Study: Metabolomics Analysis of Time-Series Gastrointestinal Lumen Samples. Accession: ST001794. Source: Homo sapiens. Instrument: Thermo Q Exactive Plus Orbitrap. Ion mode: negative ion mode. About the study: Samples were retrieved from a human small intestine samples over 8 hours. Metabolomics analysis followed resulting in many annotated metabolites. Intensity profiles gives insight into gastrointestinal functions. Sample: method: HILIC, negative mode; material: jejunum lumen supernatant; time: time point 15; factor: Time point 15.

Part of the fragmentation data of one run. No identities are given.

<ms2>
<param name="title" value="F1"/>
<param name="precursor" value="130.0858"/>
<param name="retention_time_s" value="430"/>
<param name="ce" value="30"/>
<mz>61.9966 115.2833 124.6198 130.0859</mz>
<intensity>13 12 12 100</intensity>
</ms2>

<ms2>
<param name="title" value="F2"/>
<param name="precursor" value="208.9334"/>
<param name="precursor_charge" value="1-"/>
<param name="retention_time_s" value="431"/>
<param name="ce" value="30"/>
<mz>179.1953 201.6553</mz>
<intensity>64 100</intensity>
</ms2>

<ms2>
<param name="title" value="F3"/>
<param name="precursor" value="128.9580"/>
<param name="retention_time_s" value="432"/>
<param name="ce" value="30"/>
<mz>66.8459</mz>
<intensity>100</intensity>
</ms2>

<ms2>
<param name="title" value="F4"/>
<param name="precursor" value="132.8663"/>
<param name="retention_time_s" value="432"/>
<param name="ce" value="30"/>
<mz>57.9900 60.8927 88.0884 121.9955 132.8662</mz>
<intensity>1 1 1 1 100</intensity>
</ms2>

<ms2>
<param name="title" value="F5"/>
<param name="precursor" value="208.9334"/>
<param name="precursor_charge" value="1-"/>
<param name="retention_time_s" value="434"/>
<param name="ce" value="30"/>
<mz>70.4232 82.8327 87.3560 94.9995 165.0582 201.6594</mz>
<intensity>53 56 75 55 69 100</intensity>
</ms2>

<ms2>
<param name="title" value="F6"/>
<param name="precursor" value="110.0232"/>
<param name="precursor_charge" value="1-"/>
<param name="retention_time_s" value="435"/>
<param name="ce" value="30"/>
<mz>52.2680 54.7124 62.1745 110.0230</mz>
<intensity>7 7 9 100</intensity>
</ms2>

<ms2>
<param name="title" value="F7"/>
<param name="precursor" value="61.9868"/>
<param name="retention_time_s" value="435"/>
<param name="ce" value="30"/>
<mz>61.9868</mz>
<intensity>100</intensity>
</ms2>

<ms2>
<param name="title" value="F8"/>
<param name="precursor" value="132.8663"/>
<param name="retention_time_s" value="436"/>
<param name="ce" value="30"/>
<mz>52.6018 111.5502 132.8663</mz>
<intensity>2 2 100</intensity>
</ms2>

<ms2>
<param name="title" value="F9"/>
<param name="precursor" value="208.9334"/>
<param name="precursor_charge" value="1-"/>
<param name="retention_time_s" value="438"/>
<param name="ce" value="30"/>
<mz>52.9373 63.9598 106.1245 180.9956</mz>
<intensity>91 96 88 100</intensity>
</ms2>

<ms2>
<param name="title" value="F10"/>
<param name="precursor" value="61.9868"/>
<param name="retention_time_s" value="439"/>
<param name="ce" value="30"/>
<mz>61.9868</mz>
<intensity>100</intensity>
</ms2>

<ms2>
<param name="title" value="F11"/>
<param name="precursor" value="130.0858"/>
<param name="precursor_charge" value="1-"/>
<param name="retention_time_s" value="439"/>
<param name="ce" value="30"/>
<mz>54.8713 55.8300 66.1721 84.6210 92.2206 101.1058 130.0858</mz>
<intensity>13 16 13 15 14 13 100</intensity>
</ms2>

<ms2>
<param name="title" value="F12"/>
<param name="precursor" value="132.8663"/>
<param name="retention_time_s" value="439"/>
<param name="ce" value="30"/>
<mz>52.2869 56.7655 60.2418 63.0262 65.7917 68.3810 86.5684 114.9834 116.2979 132.8663</mz>
<intensity>2 2 2 2 3 2 2 2 3 100</intensity>
</ms2>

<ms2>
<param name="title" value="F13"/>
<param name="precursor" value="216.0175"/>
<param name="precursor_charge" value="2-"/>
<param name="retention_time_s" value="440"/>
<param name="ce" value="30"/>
<mz>93.0332 100.0387 128.9911 137.0228 155.0332 172.0615 173.0433 177.9014 179.0339 258.9907</mz>
<intensity>29 9 34 11 8 10 49 28 100 58</intensity>
</ms2>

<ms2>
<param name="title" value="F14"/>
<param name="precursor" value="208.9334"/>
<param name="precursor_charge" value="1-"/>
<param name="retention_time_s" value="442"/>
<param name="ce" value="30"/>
<mz>56.2288 57.9424 62.8251 81.6397 85.2762 138.0047</mz>
<intensity>87 96 89 96 92 100</intensity>
</ms2>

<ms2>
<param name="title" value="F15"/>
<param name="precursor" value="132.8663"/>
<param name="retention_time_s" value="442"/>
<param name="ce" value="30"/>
<mz>54.3906 60.7219 60.9630 76.3467 113.1372 130.2119 132.8662</mz>
<intensity>2 2 2 2 2 2 100</intensity>
</ms2>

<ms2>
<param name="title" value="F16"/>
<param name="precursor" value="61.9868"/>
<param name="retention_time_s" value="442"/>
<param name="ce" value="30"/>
<mz>61.9868</mz>
<intensity>100</intensity>
</ms2>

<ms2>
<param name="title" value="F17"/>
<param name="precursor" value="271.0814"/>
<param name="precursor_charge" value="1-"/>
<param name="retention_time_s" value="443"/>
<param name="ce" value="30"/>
<mz>64.0651 64.8888 139.0386 155.0334 198.2148 271.0819</mz>
<intensity>3 2 21 12 14 100</intensity>
</ms2>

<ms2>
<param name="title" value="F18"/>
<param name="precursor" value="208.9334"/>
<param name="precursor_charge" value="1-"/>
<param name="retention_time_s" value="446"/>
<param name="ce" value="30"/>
<mz>106.9249 154.9467</mz>
<intensity>75 100</intensity>
</ms2>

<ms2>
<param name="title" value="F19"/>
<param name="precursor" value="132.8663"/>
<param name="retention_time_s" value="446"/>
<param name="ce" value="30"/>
<mz>71.0122 72.3892 85.1626 94.1943 95.4592 128.8598 132.8662</mz>
<intensity>2 2 2 2 2 2 100</intensity>
</ms2>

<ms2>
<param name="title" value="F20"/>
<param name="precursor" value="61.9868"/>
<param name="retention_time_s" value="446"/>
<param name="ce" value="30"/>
<mz>61.9868</mz>
<intensity>100</intensity>
</ms2>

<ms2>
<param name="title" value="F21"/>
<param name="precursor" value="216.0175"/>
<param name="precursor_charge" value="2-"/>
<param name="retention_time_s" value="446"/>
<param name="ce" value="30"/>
<mz>73.9586 79.9559 93.0332 111.0438 111.6998 128.9908 135.0439 173.0439 179.0337 258.9911</mz>
<intensity>6 9 29 11 6 60 7 65 100 80</intensity>
</ms2>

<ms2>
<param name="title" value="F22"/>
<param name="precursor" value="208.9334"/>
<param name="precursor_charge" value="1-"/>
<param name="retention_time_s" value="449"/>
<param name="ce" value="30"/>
<mz>102.1310 153.0182 153.0871 172.9577 181.0498 199.9046</mz>
<intensity>12 22 13 13 100 11</intensity>
</ms2>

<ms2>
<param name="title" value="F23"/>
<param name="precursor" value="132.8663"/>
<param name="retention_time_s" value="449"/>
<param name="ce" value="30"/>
<mz>77.1292 80.8605 106.9341 132.8662</mz>
<intensity>2 2 2 100</intensity>
</ms2>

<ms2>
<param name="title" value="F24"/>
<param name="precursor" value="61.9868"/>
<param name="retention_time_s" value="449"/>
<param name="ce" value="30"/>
<mz>61.9868</mz>
<intensity>100</intensity>
</ms2>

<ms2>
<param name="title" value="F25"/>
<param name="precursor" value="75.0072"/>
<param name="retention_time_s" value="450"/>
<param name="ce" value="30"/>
<mz>62.6079 75.0072</mz>
<intensity>5 100</intensity>
</ms2>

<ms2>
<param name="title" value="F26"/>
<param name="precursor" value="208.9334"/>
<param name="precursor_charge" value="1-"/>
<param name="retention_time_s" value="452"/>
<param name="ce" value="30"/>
<mz>54.1785 66.5844 201.6487</mz>
<intensity>69 75 100</intensity>
</ms2>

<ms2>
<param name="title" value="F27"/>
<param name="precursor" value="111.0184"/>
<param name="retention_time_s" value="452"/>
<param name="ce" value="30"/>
<mz>66.8180 67.0285 74.8643 88.9968 95.6659 95.7625 111.0184</mz>
<intensity>10 13 10 11 10 10 100</intensity>
</ms2>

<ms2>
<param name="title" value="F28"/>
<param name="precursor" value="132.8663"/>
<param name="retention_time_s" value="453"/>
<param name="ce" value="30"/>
<mz>51.7206 52.1755 55.4479 71.0124 128.9167 132.8663</mz>
<intensity>3 3 3 3 3 100</intensity>
</ms2>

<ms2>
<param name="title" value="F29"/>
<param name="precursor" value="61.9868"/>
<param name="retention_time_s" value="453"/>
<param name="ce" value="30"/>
<mz>61.9868</mz>
<intensity>100</intensity>
</ms2>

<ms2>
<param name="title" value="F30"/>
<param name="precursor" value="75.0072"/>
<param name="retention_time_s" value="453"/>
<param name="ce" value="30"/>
<mz>56.4852 62.3836 72.9915 75.0072</mz>
<intensity>6 4 7 100</intensity>
</ms2>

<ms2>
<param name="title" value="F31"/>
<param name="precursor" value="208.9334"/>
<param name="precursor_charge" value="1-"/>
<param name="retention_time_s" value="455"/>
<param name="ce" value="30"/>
<mz>58.1511 66.7080 68.0840 74.1854 80.9417 113.0518</mz>
<intensity>90 83 81 100 93 88</intensity>
</ms2>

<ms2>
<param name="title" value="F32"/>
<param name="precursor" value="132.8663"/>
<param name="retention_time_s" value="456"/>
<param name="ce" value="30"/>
<mz>75.9257 80.3099 83.1366 115.8813 132.8661</mz>
<intensity>2 2 2 2 100</intensity>
</ms2>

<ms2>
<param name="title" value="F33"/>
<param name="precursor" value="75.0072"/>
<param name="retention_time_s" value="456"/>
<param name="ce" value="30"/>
<mz>64.7359 72.9914 75.0072</mz>
<intensity>4 5 100</intensity>
</ms2>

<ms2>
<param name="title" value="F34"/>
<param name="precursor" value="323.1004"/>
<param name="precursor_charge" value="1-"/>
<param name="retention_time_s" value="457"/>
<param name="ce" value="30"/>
<mz>93.7473 199.0746 199.0934</mz>
<intensity>41 100 54</intensity>
</ms2>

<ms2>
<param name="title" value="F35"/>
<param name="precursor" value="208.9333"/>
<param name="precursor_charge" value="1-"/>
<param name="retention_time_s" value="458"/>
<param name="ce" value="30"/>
<mz>53.6311 58.7656 71.4941 74.6804 111.5189 121.7574 137.2940 154.9462 177.1104 201.6511</mz>
<intensity>52 54 59 52 54 57 50 50 49 100</intensity>
</ms2>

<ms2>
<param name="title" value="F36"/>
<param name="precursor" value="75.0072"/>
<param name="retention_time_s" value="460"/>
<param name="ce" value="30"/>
<mz>54.0164 55.9469 75.0072</mz>
<intensity>4 4 100</intensity>
</ms2>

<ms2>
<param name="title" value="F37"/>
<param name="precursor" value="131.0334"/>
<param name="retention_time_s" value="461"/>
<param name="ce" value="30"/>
<mz>70.2590 85.0280 131.0338</mz>
<intensity>14 100 20</intensity>
</ms2>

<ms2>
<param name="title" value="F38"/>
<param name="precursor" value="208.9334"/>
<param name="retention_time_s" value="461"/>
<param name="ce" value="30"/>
<mz>51.1737 62.1704 62.3645 62.8070 68.7816 70.3583 108.0444 117.4777 199.6063 199.6249</mz>
<intensity>40 40 41 40 44 52 100 39 99 62</intensity>
</ms2>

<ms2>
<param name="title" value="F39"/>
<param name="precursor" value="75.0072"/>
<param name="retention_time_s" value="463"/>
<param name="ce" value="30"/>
<mz>64.9648 75.0072</mz>
<intensity>5 100</intensity>
</ms2>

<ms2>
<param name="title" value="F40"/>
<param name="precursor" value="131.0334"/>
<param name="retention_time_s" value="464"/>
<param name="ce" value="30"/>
<mz>51.7585 70.5385 85.0277 109.1910 131.0331</mz>
<intensity>12 14 100 12 57</intensity>
</ms2>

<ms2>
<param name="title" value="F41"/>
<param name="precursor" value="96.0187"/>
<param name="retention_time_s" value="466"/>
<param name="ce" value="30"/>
<mz>64.2195 67.9615 68.8032 69.0079 71.7352 75.1383 77.3718 77.5758 96.0188</mz>
<intensity>11 12 13 100 11 14 12 11 50</intensity>
</ms2>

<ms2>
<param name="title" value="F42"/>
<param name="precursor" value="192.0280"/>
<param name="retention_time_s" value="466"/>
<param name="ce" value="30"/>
<mz>96.0189 156.0516 185.8931 192.0282</mz>
<intensity>100 24 18 19</intensity>
</ms2>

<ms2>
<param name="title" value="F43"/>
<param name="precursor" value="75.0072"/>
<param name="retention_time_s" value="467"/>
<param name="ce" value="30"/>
<mz>59.8400 65.4226 75.0072</mz>
<intensity>4 4 100</intensity>
</ms2>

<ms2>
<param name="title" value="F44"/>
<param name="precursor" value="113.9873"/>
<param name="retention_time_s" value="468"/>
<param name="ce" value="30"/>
<mz>52.3865 60.0839 82.9587</mz>
<intensity>96 98 100</intensity>
</ms2>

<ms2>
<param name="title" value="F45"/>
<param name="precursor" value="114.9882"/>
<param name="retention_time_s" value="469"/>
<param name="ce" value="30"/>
<mz>50.8973 72.5097 77.5312 88.4268 111.2476</mz>
<intensity>100 98 91 93 96</intensity>
</ms2>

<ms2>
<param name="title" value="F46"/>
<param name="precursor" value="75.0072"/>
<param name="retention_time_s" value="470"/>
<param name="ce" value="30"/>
<mz>51.7176 55.6150 57.2684 75.0072</mz>
<intensity>4 4 4 100</intensity>
</ms2>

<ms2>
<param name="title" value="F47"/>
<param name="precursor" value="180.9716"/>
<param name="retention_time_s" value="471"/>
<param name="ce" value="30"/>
<mz>59.0123 71.0122 89.0227 101.0228 112.9840</mz>
<intensity>6 6 4 8 100</intensity>
</ms2>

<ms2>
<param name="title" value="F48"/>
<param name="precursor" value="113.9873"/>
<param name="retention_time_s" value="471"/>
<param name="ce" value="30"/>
<mz>59.1253 66.6854 73.5513 74.8869</mz>
<intensity>93 92 96 100</intensity>
</ms2>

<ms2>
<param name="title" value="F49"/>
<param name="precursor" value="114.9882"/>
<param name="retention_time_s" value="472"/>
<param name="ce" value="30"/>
<mz>77.3145 81.4928</mz>
<intensity>93 100</intensity>
</ms2>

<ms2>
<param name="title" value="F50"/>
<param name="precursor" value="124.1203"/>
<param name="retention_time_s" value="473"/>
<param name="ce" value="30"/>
<mz>72.0755 85.9654 94.2249 124.1204</mz>
<intensity>14 15 16 100</intensity>
</ms2>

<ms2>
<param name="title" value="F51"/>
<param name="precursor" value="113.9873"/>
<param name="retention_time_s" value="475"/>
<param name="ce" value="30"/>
<mz>51.9151 55.0202 64.0231 69.0167 69.9291 73.9414 93.1301 100.1057 101.9168 105.9980</mz>
<intensity>90 84 100 100 88 83 91 88 88 90</intensity>
</ms2>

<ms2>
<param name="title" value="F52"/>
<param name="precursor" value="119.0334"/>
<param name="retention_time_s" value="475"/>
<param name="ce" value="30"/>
<mz>59.0122 62.9359 71.0119 71.5599 94.3558</mz>
<intensity>100 21 28 18 20</intensity>
</ms2>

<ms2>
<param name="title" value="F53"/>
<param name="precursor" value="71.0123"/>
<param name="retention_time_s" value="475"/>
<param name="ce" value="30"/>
<mz>59.7710 63.8778 71.0123</mz>
<intensity>49 61 100</intensity>
</ms2>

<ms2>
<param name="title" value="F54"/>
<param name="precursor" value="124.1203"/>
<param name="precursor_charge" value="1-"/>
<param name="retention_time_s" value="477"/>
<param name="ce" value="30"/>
<mz>57.0696 63.9751 75.9044 124.1203</mz>
<intensity>12 13 13 100</intensity>
</ms2>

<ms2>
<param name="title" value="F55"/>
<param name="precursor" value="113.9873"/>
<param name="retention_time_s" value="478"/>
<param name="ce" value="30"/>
<mz>52.7772 57.8697 59.8685 61.4447 79.5816 86.0303 99.9054</mz>
<intensity>86 89 90 99 88 90 100</intensity>
</ms2>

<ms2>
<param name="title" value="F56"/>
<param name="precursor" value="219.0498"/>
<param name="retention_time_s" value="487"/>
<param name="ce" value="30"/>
<mz>58.9790 85.0282 87.0073 93.0331 100.0372 152.1777 172.9575 173.0438 191.0540 219.0505</mz>
<intensity>6 6 7 39 7 6 11 100 68 60</intensity>
</ms2>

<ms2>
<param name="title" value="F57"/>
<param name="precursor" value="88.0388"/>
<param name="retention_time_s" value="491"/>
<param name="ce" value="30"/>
<mz>55.6934 58.0392 61.2444 88.0388</mz>
<intensity>4 3 4 100</intensity>
</ms2>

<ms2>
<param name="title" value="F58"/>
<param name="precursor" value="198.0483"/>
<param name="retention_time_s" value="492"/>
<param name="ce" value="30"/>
<mz>88.0388 112.0506 130.0606</mz>
<intensity>100 3 24</intensity>
</ms2>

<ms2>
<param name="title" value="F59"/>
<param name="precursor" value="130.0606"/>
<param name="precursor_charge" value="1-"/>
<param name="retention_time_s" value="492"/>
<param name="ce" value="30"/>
<mz>52.0725 88.0391 89.9316</mz>
<intensity>18 100 18</intensity>
</ms2>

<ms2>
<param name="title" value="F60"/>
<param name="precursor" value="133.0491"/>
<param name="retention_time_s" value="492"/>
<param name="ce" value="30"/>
<mz>54.9568 57.0329 87.0437 91.0581 133.0488</mz>
<intensity>18 27 100 68 75</intensity>
</ms2>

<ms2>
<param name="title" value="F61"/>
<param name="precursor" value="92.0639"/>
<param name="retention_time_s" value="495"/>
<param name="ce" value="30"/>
<mz>65.0131 70.0848 88.1244 92.0638</mz>
<intensity>22 15 15 100</intensity>
</ms2>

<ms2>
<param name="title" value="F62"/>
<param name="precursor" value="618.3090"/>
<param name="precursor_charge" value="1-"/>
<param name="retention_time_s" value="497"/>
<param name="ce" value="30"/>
<mz>116.0702 167.0815 240.1091 258.1193 284.1606 343.1985 400.2180 544.2701 574.2830 618.3087</mz>
<intensity>15 7 13 38 5 7 6 38 78 100</intensity>
</ms2>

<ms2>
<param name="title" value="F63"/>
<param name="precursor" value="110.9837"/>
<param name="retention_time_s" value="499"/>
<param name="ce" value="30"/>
<mz>67.5705 78.9574 84.1285</mz>
<intensity>3 100 3</intensity>
</ms2>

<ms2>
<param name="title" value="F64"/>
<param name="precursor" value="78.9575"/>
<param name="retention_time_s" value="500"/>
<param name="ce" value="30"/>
<mz>57.0634 78.9575</mz>
<intensity>1 100</intensity>
</ms2>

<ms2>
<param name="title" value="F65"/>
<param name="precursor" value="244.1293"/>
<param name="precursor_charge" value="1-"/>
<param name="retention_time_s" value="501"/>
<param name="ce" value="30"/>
<mz>58.0284 70.0284 74.0230 96.0074 114.0181 129.1018 131.0445 200.1392 226.1186 244.1294</mz>
<intensity>4 14 3 25 42 58 4 11 100 76</intensity>
</ms2>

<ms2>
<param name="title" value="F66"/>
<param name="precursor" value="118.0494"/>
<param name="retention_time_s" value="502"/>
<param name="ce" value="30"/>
<mz>72.0075 74.0232 93.9473 100.9238 118.0494</mz>
<intensity>38 100 3 3 12</intensity>
</ms2>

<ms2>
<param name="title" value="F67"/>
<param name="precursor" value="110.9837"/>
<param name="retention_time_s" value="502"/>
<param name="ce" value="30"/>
<mz>78.9575 86.4661 90.1177</mz>
<intensity>100 3 3</intensity>
</ms2>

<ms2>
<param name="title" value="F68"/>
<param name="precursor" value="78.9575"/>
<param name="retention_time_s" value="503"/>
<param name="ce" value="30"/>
<mz>51.2346 65.9804 76.3535 78.9575</mz>
<intensity>1 1 2 100</intensity>
</ms2>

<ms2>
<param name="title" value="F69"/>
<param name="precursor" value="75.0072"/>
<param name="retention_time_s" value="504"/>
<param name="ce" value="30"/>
<mz>51.1710 63.1012 75.0072</mz>
<intensity>7 6 100</intensity>
</ms2>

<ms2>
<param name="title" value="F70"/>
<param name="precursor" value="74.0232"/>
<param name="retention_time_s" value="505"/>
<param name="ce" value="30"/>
<mz>52.0435 54.4034 74.0232</mz>
<intensity>7 6 100</intensity>
</ms2>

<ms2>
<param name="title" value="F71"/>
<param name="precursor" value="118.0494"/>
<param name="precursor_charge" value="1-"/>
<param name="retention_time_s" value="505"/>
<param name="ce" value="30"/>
<mz>72.0075 74.0232 118.0493</mz>
<intensity>49 100 17</intensity>
</ms2>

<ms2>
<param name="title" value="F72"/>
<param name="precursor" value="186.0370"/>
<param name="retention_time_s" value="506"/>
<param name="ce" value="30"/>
<mz>72.0075 74.0230 97.9296 99.9241 113.9248 118.0494</mz>
<intensity>16 13 3 2 2 100</intensity>
</ms2>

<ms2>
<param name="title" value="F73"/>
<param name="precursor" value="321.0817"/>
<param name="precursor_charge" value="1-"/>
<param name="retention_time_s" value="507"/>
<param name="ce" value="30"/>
<mz>85.0278 99.0075 113.0229 113.9943 157.0128 174.0153 199.1005 253.0798 261.0602 321.0815</mz>
<intensity>3 1 2 9 3 29 3 2 25 100</intensity>
</ms2>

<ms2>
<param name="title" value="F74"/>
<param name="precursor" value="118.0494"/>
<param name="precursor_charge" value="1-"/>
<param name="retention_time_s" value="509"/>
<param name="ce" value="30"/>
<mz>72.0075 74.0233 118.0491</mz>
<intensity>43 100 13</intensity>
</ms2>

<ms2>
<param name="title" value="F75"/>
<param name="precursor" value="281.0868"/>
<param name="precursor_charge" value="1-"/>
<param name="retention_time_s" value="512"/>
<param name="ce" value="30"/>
<mz>59.0122 71.0123 85.0279 87.0073 95.0121 113.0228 129.0177 205.0702 249.0609 281.0869</mz>
<intensity>11 42 40 18 6 100 5 6 4 91</intensity>
</ms2>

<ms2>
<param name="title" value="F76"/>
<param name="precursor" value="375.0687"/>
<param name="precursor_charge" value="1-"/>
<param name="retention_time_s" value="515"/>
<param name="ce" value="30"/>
<mz>59.0123 63.0918 89.0226 135.0437 179.0341 179.0533 182.1314 201.0158 375.0690</mz>
<intensity>6 4 6 7 39 7 6 62 100</intensity>
</ms2>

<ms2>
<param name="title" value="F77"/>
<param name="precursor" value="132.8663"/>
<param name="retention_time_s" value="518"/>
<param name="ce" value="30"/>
<mz>71.0125 90.0241 112.0920 132.8664</mz>
<intensity>3 3 3 100</intensity>
</ms2>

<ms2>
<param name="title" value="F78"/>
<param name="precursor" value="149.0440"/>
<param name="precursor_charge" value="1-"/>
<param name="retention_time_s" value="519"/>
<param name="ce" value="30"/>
<mz>59.0124 94.0563 126.2317 149.0446</mz>
<intensity>100 42 42 42</intensity>
</ms2>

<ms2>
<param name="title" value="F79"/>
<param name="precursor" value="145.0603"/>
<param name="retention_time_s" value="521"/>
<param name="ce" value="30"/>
<mz>110.0175 127.0497 134.0314 145.0609</mz>
<intensity>57 96 60 100</intensity>
</ms2>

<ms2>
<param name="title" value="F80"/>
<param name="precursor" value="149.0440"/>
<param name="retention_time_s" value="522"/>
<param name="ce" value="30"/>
<mz>59.0123 100.9543 104.9848 149.0445</mz>
<intensity>45 23 23 100</intensity>
</ms2>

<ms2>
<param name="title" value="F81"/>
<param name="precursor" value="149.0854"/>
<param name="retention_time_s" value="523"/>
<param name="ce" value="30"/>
<mz>59.0123 71.1534 77.7082 79.4697 127.4620</mz>
<intensity>100 85 79 82 78</intensity>
</ms2>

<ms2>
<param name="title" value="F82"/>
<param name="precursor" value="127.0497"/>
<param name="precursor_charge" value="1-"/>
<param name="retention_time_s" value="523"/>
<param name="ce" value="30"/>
<mz>84.0436 127.0496</mz>
<intensity>10 100</intensity>
</ms2>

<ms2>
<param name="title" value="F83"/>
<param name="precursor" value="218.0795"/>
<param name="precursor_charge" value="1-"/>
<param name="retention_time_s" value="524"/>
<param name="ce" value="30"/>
<mz>84.9091 130.0691 131.0748 132.0818 150.0916 194.9959 204.0721</mz>
<intensity>2 3 10 3 100 2 2</intensity>
</ms2>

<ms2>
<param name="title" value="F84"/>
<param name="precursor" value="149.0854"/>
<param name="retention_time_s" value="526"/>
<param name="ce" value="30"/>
<mz>59.0123 68.7872 106.7162 116.3225 131.0339 137.4444</mz>
<intensity>100 14 14 16 32 15</intensity>
</ms2>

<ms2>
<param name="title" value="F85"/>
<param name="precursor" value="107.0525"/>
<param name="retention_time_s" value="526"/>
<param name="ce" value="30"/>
<mz>73.0139 75.0295 80.4826 107.0527</mz>
<intensity>46 100 2 34</intensity>
</ms2>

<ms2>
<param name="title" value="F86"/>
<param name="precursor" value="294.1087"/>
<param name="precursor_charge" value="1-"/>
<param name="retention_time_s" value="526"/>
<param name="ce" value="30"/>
<mz>57.0487 70.0282 71.0237 73.0393 96.0076 107.0487 114.0182 179.0814 276.0985 294.1087</mz>
<intensity>6 20 19 9 100 7 61 53 32 71</intensity>
</ms2>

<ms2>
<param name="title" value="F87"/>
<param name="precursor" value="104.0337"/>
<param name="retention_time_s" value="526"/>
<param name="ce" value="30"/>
<mz>63.8627 72.0075 74.0231 104.0337</mz>
<intensity>2 50 100 32</intensity>
</ms2>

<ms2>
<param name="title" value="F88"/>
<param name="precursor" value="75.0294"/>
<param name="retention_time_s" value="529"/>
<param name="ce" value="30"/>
<mz>55.4637 58.1144 75.0295</mz>
<intensity>8 6 100</intensity>
</ms2>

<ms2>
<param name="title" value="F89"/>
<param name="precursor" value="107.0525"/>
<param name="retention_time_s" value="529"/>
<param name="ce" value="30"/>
<mz>73.0138 75.0294 107.0526</mz>
<intensity>48 100 36</intensity>
</ms2>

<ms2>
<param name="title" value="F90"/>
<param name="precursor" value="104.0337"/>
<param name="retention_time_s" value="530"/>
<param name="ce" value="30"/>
<mz>68.9774 72.0075 74.0231 104.0338</mz>
<intensity>3 52 100 32</intensity>
</ms2>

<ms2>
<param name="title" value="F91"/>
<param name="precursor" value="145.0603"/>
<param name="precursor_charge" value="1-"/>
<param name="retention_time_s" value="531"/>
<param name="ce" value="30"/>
<mz>61.5187 75.9400 80.3767 126.5231</mz>
<intensity>77 77 100 86</intensity>
</ms2>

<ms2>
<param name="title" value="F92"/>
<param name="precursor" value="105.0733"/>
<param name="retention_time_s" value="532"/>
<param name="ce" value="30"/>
<mz>71.0327 79.9244 87.9184 105.0731</mz>
<intensity>10 11 10 100</intensity>
</ms2>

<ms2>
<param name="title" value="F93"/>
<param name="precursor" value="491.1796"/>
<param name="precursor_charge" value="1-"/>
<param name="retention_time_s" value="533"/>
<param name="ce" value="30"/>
<mz>53.9371 105.0735 117.9662 130.0461 131.0528 149.0631</mz>
<intensity>2 11 2 8 4 100</intensity>
</ms2>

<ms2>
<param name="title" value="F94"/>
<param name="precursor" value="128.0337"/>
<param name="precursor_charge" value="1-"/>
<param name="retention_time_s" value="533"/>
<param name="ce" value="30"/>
<mz>55.8455 82.9596 87.3659 113.2777 117.9720 128.0336</mz>
<intensity>10 10 10 9 12 100</intensity>
</ms2>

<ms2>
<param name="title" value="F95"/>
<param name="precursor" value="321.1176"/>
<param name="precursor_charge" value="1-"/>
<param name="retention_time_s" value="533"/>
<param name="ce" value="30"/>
<mz>105.0731 130.0465 131.0528 149.0631 171.0448 184.0331 321.1184</mz>
<intensity>13 8 8 100 29 2 7</intensity>
</ms2>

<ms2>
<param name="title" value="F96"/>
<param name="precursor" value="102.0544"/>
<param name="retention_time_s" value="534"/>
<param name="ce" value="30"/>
<mz>53.5738 54.9271 60.5207 61.1243 61.1865 102.0545</mz>
<intensity>26 20 21 22 25 100</intensity>
</ms2>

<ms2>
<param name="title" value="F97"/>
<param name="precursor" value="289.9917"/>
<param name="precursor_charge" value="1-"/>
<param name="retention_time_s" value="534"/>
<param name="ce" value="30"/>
<mz>99.9244 199.9960 215.9914 243.9858 261.9972</mz>
<intensity>39 54 94 100 45</intensity>
</ms2>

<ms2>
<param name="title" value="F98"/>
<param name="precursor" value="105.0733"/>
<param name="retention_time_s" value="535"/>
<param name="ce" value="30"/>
<mz>63.6028 93.2032 103.5654 105.0732</mz>
<intensity>20 27 25 100</intensity>
</ms2>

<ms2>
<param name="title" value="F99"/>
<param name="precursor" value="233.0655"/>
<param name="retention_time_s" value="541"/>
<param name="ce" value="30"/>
<mz>59.0124 93.0330 100.9243 116.9193 173.0439 176.9413 187.9335 188.9412 198.8261 233.0659</mz>
<intensity>41 38 18 13 100 13 12 11 11 51</intensity>
</ms2>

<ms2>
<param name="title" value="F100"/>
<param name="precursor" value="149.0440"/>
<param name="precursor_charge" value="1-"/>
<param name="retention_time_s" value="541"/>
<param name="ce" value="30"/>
<mz>59.0122 105.0732 130.0462 131.0333 149.0439</mz>
<intensity>92 100 30 23 73</intensity>
</ms2>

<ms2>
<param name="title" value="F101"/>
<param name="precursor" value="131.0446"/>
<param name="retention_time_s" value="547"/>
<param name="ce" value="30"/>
<mz>57.0328 74.0231 79.3779 87.0549</mz>
<intensity>61 100 56 97</intensity>
</ms2>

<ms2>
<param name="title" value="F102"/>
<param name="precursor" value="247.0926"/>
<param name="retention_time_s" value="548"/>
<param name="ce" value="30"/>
<mz>74.0231 102.0544 118.0494 128.0338 159.0762 179.0547 185.0553 203.0666 229.0825 247.0928</mz>
<intensity>26 38 52 74 59 72 42 15 28 100</intensity>
</ms2>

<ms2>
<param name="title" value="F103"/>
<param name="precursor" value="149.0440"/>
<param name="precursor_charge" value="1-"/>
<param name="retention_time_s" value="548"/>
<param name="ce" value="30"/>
<mz>59.0122 81.9795 85.1157 98.0162 131.0336 149.0435</mz>
<intensity>100 20 22 20 33 78</intensity>
</ms2>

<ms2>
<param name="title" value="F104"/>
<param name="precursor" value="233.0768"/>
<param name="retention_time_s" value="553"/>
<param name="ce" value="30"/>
<mz>59.0123 73.0393 88.0388 93.0332 115.0022 117.0656 118.0495 145.0603 173.0442 233.0786</mz>
<intensity>44 50 47 38 62 38 39 95 100 96</intensity>
</ms2>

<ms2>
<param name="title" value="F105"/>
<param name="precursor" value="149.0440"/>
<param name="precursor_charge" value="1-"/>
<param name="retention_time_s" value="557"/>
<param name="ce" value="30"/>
<mz>54.0109 59.0123 68.0488 70.9669 149.0444</mz>
<intensity>21 100 22 26 27</intensity>
</ms2>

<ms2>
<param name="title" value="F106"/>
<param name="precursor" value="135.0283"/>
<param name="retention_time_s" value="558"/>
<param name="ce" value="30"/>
<mz>69.9760 75.0071 91.0577 135.0284</mz>
<intensity>13 100 69 16</intensity>
</ms2>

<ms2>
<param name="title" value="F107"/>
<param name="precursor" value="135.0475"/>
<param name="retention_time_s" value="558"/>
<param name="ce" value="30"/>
<mz>75.0071 91.0575 117.0146 135.0474</mz>
<intensity>63 100 10 19</intensity>
</ms2>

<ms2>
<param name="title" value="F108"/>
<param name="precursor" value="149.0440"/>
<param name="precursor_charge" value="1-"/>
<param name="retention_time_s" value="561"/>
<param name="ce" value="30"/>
<mz>59.0124 81.0725 85.0443 141.8657 149.0440</mz>
<intensity>69 50 48 56 100</intensity>
</ms2>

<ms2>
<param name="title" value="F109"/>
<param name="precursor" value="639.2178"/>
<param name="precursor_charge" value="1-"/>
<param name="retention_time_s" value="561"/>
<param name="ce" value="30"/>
<mz>91.0576 117.0146 135.0474</mz>
<intensity>15 3 100</intensity>
</ms2>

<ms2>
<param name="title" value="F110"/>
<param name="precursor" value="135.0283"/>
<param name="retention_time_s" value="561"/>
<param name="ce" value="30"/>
<mz>72.0184 73.0249 75.0071 85.9037 91.0576 116.0085 117.0147 135.0275</mz>
<intensity>3 9 22 2 100 5 15 4</intensity>
</ms2>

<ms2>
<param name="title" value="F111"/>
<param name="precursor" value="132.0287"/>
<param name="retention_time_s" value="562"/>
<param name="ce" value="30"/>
<mz>67.0577 88.0388 115.0015 132.0285</mz>
<intensity>20 100 23 21</intensity>
</ms2>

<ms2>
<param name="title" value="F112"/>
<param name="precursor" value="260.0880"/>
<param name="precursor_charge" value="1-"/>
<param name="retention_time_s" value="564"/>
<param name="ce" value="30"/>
<mz>88.0389 113.0343 115.0020 128.0339 131.0448 144.0763 145.0604 146.0440 216.0973 260.0880</mz>
<intensity>23 29 29 70 42 60 43 20 19 100</intensity>
</ms2>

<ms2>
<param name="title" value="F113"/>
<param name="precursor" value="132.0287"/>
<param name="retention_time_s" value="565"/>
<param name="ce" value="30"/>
<mz>55.6802 63.6099 88.0386 100.3140</mz>
<intensity>18 18 100 19</intensity>
</ms2>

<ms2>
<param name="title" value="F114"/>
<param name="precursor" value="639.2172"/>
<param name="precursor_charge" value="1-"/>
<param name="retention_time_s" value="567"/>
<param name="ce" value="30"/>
<mz>91.0577 117.0144 135.0475 199.9592</mz>
<intensity>12 4 100 3</intensity>
</ms2>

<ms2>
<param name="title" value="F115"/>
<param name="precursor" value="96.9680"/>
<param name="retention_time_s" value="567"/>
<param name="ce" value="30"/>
<mz>78.9575 96.9679</mz>
<intensity>100 16</intensity>
</ms2>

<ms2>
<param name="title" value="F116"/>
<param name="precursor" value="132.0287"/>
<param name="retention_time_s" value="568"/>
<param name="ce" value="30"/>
<mz>52.0770 76.9716 88.0386 132.0286</mz>
<intensity>13 14 100 26</intensity>
</ms2>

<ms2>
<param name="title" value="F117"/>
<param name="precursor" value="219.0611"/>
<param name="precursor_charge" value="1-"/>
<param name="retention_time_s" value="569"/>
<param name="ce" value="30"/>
<mz>71.0124 73.0393 88.0387 103.0496 104.0338 115.0021 145.0602 173.0442 175.0714 219.0628</mz>
<intensity>29 27 38 85 79 52 91 38 18 100</intensity>
</ms2>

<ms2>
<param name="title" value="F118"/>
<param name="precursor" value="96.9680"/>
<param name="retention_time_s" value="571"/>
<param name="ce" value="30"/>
<mz>78.9575 96.9680</mz>
<intensity>100 14</intensity>
</ms2>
